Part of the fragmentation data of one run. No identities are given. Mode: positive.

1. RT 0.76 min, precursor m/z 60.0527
53.9516 1
54.0059 1
60.0527 100

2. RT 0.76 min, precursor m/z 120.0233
59.9303 6
60.9382 4
78.9305 9
78.9970 8
92.0576 4
95.9511 3
96.9409 3
97.0075 62
102.0132 5
102.0217 7
103.0540 5
105.9662 3
120.0234 100

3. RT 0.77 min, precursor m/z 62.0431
51.4388 3
58.6818 3
59.5213 5
62.0431 100

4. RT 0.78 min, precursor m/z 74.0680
52.2638 2
54.0422 4
55.9347 3
56.0498 14
56.0578 100
57.0337 5
74.0680 32

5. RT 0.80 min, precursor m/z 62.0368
56.9321 4
59.5213 7
62.0369 100

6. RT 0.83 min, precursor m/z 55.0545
51.0233 1
53.0025 16
53.0389 37
55.0545 100

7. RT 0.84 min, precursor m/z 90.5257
55.9345 3
56.9650 3
61.0106 3
65.0387 4
71.9292 10
72.0807 29
72.9371 100
73.0467 19
79.0210 5
81.0002 3

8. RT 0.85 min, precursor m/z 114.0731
72.0807 3
72.9371 100
73.0467 3
90.9476 67
91.0573 13
108.9582 19

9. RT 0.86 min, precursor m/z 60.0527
51.9905 1
60.0527 100

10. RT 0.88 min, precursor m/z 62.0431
59.5211 7
60.0271 3
62.0432 100

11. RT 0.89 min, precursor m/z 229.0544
82.0650 4
116.9660 16
144.9609 100
151.0395 7
187.0068 24

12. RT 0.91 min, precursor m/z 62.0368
51.0838 4
62.0368 100

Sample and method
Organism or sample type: Homo sapiens
Method: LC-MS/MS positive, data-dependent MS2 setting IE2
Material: serum
Data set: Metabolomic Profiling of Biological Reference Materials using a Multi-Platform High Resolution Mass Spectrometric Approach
